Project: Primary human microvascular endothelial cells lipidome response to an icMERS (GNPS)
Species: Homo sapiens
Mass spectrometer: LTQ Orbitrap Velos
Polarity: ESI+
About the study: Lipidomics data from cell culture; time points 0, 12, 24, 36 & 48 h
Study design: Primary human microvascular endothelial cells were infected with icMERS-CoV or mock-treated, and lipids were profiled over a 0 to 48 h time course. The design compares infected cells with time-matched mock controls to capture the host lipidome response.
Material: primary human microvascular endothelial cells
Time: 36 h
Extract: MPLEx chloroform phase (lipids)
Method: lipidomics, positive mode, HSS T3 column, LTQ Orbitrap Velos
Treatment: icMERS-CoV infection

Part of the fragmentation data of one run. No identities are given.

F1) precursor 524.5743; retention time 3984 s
- main peaks (>20%): 370.420 506.668 507.574
- other peaks (<20%): 268.338 296.310 300.343

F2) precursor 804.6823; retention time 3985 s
- main peaks (>20%): 184.039 663.654
- other peaks (<20%): 619.583 769.745 785.832 786.780 787.760

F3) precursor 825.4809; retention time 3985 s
- main peaks (>20%): 184.073 713.430 769.493
- other peaks (<20%): 95.085 125.000 185.076 451.449 587.291 643.352 657.370 699.410

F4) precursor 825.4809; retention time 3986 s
- main peaks (>20%): 451.464 769.551 808.419
- other peaks (<20%): 184.151 699.489 713.574 766.759 767.781 807.205

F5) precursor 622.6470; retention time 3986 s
- main peaks (>20%): 323.330 622.648
- other peaks (<20%): 95.085 109.101 123.117 267.268 268.271 295.299 296.331 300.326 310.310 324.334 328.320 338.342 352.393 356.388 366.372 592.639 593.642 594.645 604.640 605.642

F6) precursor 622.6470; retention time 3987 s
- main peaks (>20%): 267.299 323.343 604.655
- other peaks (<20%): 295.266 296.285 300.338 310.326 324.308 328.313 338.381 356.384 366.374 562.646 576.685 586.619 587.617 592.662 593.682 594.706 603.585 605.622

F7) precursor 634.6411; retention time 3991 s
- main peaks (>20%): 264.268 265.271 266.275 617.640
- other peaks (<20%): 95.085 97.101 109.101 123.116 252.269 253.272 254.275 267.279 268.299 269.303 282.279 283.282 284.285 285.288 286.312 369.388 370.396 593.640

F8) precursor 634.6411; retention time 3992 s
- main peaks (>20%): 265.307 617.703
- other peaks (<20%): 264.285 266.303 267.294 283.330 575.581 599.736 605.723 615.766 618.685

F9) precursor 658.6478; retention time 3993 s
- main peaks (>20%): 264.303 640.711
- other peaks (<20%): 282.300 292.338 394.405 436.438 628.714 641.417

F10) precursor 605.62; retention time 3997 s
- main peaks (>20%): 95.085 97.101 109.101 111.116 121.101 123.117 125.096 125.132 135.117 137.132 149.132 191.179 587.608
- other peaks (<20%): 107.085 127.112 163.148 165.164 167.143 177.164 265.252 267.268 569.599

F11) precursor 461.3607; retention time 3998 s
- main peaks (>20%): 99.107 141.122 155.139 289.103 303.125 307.181 321.238 443.480
- other peaks (<20%): 83.103 113.120 149.093 167.141 177.199 387.409 403.366 405.395 444.433

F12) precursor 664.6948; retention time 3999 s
- main peaks (>20%): 309.278 495.265 496.268 552.331 608.394
- other peaks (<20%): 95.085 97.101 109.101 123.117 183.174 267.267 337.310 352.392 356.389 395.261 439.202 440.205 551.327 607.391 608.523 646.638 647.545

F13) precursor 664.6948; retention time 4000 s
- main peaks (>20%): 608.387 646.682 647.623
- other peaks (<20%): 309.208 337.408 551.359 552.339 607.349 609.356 628.626 629.589

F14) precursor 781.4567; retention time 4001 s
- main peaks (>20%): 389.434 407.443
- other peaks (<20%): 340.018 406.439 763.618 764.536

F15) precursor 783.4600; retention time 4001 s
- main peaks (>20%): 389.423 390.452 391.457 407.478 408.413 409.460 766.318
- other peaks (<20%): 237.274 291.311 319.323 340.023 340.993 342.042 764.994

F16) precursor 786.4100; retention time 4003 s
- main peaks (>20%): 184.057 392.358 474.430 699.774 725.920 767.902 768.865
- other peaks (<20%): 313.310 364.386 390.482 395.425 409.496 420.425 448.455 476.428 645.736 726.844 727.858 728.931 749.935 750.927 769.775

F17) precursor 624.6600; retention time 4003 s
- main peaks (>20%): 300.357 324.367 356.421
- other peaks (<20%): 267.271 268.287 301.335 323.381 325.374 328.345 338.391 357.393 605.704 606.694 607.662

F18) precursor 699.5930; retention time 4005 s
- main peaks (>20%): 357.294 429.299 681.602
- other peaks (<20%): 269.254 375.285 385.309 429.938 447.311

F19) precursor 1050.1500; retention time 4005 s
- main peaks (>20%): 524.576 525.580 526.583
- other peaks (<20%): 268.300 269.303 296.331 297.334 507.569 527.586

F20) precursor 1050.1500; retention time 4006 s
- main peaks (>20%): 524.901 525.586 526.397

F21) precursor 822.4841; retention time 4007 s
- main peaks (>20%): 184.043 467.409 495.462 521.474 523.477 549.455 577.573 605.572 804.557
- other peaks (<20%): 551.680 563.548 633.627 637.600 681.703 759.655 764.920 766.741 786.768 787.912 790.741 805.872 813.318

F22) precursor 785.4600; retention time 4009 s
- main peaks (>20%): 390.421 407.412 409.443 410.486 411.472 766.888 767.801 768.471
- other peaks (<20%): 184.050 278.267 333.285 342.046 343.044 389.424 644.868 724.933 725.791 727.093 727.855 739.804 749.858 765.300

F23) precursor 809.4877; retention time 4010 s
- main peaks (>20%): 184.073
- other peaks (<20%): 95.085 123.080 124.999 168.075 185.076 246.754 277.242 284.061 299.121 319.107 363.170 375.171 387.273 390.402 440.509 523.411 654.677 695.241 697.525 753.599 767.757

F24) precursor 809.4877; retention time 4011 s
- main peaks (>20%): 184.033 419.153 475.198 667.741 668.733 752.753 753.685 790.880 791.811
- other peaks (<20%): 363.218 481.433 507.541 524.625 535.500 585.533 683.611 697.647 749.690 750.819 751.957 773.781 792.685

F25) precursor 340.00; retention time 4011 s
- main peaks (>20%): 130.991 276.042 340.004
- other peaks (<20%): 91.008 104.016 105.024 107.054 118.991 121.019 124.022 168.988 196.983 216.989 218.985 230.020 248.011 263.010 309.994

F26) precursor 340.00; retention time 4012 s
- main peaks (>20%): 263.017 276.061
- other peaks (<20%): 104.101 124.107 131.049 197.063 219.035 266.302 280.234 304.351 322.361 323.253

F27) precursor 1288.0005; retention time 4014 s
- main peaks (>20%): 309.278 597.443 764.961 1253.139 1270.208
- other peaks (<20%): 307.176 310.268 652.774 662.686 677.484 678.530 747.791 764.022 872.811 891.802 947.910 987.774 997.823 1160.499 1228.234 1252.226 1273.149

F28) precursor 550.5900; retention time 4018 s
- main peaks (>20%): 284.294 550.588
- other peaks (<20%): 256.263 300.325 312.325

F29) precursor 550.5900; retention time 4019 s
- main peaks (>20%): 284.327
- other peaks (<20%): 256.315 300.370 312.378 532.629 533.621

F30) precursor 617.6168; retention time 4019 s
- main peaks (>20%): 599.698
- other peaks (<20%): 267.264 281.225 295.238 309.336 323.295 337.339 351.349 365.339 379.403 393.391 407.422 421.507 435.454 449.526 463.457 477.500 533.578 561.607 571.664 581.656 598.931

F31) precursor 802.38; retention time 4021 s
- main peaks (>20%): 184.058 661.729 741.804 783.863 784.836
- other peaks (<20%): 463.425 489.545 517.461 518.480 617.699 629.675 630.661 647.800 660.789 727.818 742.813 743.798 744.868 745.738 765.953 766.856 785.830

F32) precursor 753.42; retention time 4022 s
- main peaks (>20%): 340.000 361.345 379.383 696.645 697.650 734.794 735.735 736.463
- other peaks (<20%): 265.298 364.355 365.325 378.350 390.379 392.391 393.396 612.720 655.714 665.645 679.818 695.837 709.790 717.579

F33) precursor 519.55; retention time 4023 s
- main peaks (>20%): 484.551 501.566 502.519
- other peaks (<20%): 109.140 123.105 125.109 137.158 165.193 179.183 267.295 281.229 295.326 309.356 337.394 351.363 379.415 393.427 407.479 421.480 435.513 449.516 463.561

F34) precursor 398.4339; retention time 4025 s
- main peaks (>20%): 310.346 328.357 398.435
- other peaks (<20%): 198.221 296.330 311.354 312.362 338.377 354.409 356.388

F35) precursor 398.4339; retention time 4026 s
- main peaks (>20%): 311.380 328.402 338.415
- other peaks (<20%): 312.380 339.406 380.447

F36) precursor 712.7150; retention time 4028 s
- main peaks (>20%): 412.349 413.412 655.643 656.557 694.704 695.645
- other peaks (<20%): 411.383 439.466 466.469 467.430 494.506 495.457 522.510 523.531 550.596 551.587 611.652 629.677 654.640 657.507 659.760 693.692

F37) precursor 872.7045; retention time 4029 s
- main peaks (>20%): 184.038 687.712 854.938
- other peaks (<20%): 590.588 608.671 616.644 634.651 763.626 812.842 813.815 814.835 816.369 836.963 837.932 853.949 855.888

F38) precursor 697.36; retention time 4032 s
- main peaks (>20%): 352.393 355.380 510.524 524.538 538.554 552.570 566.586 580.602 594.617 608.632 678.717 679.719
- other peaks (<20%): 256.263 311.293 353.397 492.550 525.542 539.558 553.572 567.589 581.604 595.622

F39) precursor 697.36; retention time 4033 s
- main peaks (>20%): 352.394 678.756 679.718
- other peaks (<20%): 323.311 353.434 506.612 510.529 520.623 524.567 538.582 539.597 552.603 566.593 567.607 580.623 581.637 594.679 595.645 608.787 660.723 661.697 680.365

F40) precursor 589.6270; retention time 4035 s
- main peaks (>20%): 571.608
- other peaks (<20%): 123.146 151.143 165.178 179.209 193.222 207.251 235.234 251.208 323.393 337.393 351.259 407.435 421.444 463.479 505.413 529.563 531.586 533.648 543.499 553.593 572.560

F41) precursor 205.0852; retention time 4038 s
- main peaks (>20%): 135.117 149.057 149.133 168.038 189.238 205.085

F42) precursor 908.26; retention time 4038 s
- main peaks (>20%): 184.073 355.069
- other peaks (<20%): 149.045 185.077 221.084 222.085 225.043 239.095 281.051 282.051 285.009 299.061 341.017 342.017 343.015 356.070 357.067 359.028 360.028 361.025 429.087 431.087

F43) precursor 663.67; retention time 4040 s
- main peaks (>20%): 495.265 551.328 607.390
- other peaks (<20%): 97.101 109.101 439.203 645.678

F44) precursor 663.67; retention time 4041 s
- main peaks (>20%): 607.468
- other peaks (<20%): 551.414 608.194 644.976 645.793 646.802

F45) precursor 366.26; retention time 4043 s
- main peaks (>20%): 90.052 95.924 97.996 104.900 141.979 197.059 202.805 335.011

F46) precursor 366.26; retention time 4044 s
- main peaks (>20%): 296.343 311.228 330.372 331.260 339.230 348.343 349.320
- other peaks (<20%): 95.127 200.146 239.229 240.305 254.211 266.335 282.296 306.370 306.986 309.154 322.305 324.732 335.773 338.416 340.059

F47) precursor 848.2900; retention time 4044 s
- main peaks (>20%): 149.044 184.073 221.084 222.085 225.042 239.095 281.050 299.061
- other peaks (<20%): 147.065 167.055 185.077 207.032 223.080 226.043 227.039 240.095 282.051 283.047 295.102 297.100 300.061 301.058

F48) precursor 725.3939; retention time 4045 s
- main peaks (>20%): 333.332 340.041 351.353 669.633 706.779 707.759 708.432
- other peaks (<20%): 249.253 364.292 365.242 453.502 454.445 516.704 524.628 613.769 623.616 627.664 667.670 668.709 681.700 689.637 690.733

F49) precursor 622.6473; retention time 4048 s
- main peaks (>20%): 298.310 604.638 622.648
- other peaks (<20%): 95.085 97.101 109.101 111.117 112.112 123.117 265.252 267.268 280.299 284.294 294.316 312.325 323.330 336.362 340.358 352.360 354.372 368.387 587.615

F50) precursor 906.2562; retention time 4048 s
- main peaks (>20%): 149.045 184.073 221.084 281.051 341.017 355.069 359.028
- other peaks (<20%): 125.000 147.065 167.056 207.032 225.043 239.094 266.998 285.009 299.061 326.965 344.976 400.983 415.036 418.996 429.088

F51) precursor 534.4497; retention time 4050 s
- main peaks (>20%): 266.272 308.314 490.584 504.586 506.595 516.578 517.577
- other peaks (<20%): 224.264 238.261 252.305 268.275 294.350 296.297 307.340 336.408 366.338 434.507 436.505 450.549 476.508 498.556 515.599

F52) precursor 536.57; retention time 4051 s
- main peaks (>20%): 200.193 270.248 298.296 518.552 519.355
- other peaks (<20%): 280.344 281.131 284.328 296.314 500.570 503.077 504.269 505.732 520.142

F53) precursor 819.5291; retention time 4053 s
- main peaks (>20%): 321.971 445.488 463.510
- other peaks (<20%): 184.074 291.294 462.866 634.714 801.064 801.961 802.585

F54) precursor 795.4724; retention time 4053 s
- main peaks (>20%): 403.398 421.432
- other peaks (<20%): 184.106 339.965 393.306 420.721 654.671 738.937 739.643 759.860 776.706 777.802 778.484

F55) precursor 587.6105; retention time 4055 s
- main peaks (>20%): 569.688
- other peaks (<20%): 123.123 149.187 151.128 167.154 177.182 191.177 233.238 321.397 419.476 473.716 485.525 503.706 517.789 529.687 530.587 531.573 543.716 551.744 570.520

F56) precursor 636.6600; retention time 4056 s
- main peaks (>20%): 618.648 619.620
- other peaks (<20%): 267.256 268.293 295.344 296.289 297.264 309.325 314.385 324.390 337.349 338.366 340.361 352.377 353.301 370.406 576.614 580.577 590.678 600.654 601.636 602.686

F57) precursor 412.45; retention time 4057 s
- main peaks (>20%): 282.315 284.331 300.325 412.451
- other peaks (<20%): 268.299 283.323 368.424

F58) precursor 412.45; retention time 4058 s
- main peaks (>20%): 283.338 284.315 300.312
- other peaks (<20%): 300.913 366.396 368.430

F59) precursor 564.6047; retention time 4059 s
- main peaks (>20%): 296.366 545.607 546.686 547.733

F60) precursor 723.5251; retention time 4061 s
- main peaks (>20%): 253.970
- other peaks (<20%): 209.950 688.690 704.787 705.738 706.693

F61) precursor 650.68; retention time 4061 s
- main peaks (>20%): 632.700 633.700
- other peaks (<20%): 295.330 323.373 324.374 338.370 351.394 352.421 364.413 366.369 380.370 382.403 566.625 590.674 592.661 604.709 614.782 616.642 618.620 621.716 622.779

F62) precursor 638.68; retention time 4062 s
- main peaks (>20%): 620.664 621.672
- other peaks (<20%): 283.266 311.381 313.369 338.349 541.627 549.675 559.570 562.664 563.617 576.647 577.645 578.681 582.359 583.518 585.735 591.831 592.692 602.777 603.756 619.860

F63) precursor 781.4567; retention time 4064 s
- main peaks (>20%): 389.428 407.411 763.884 764.609
- other peaks (<20%): 340.036 390.271 640.766 721.693 722.734 725.681 745.914 746.860 762.929
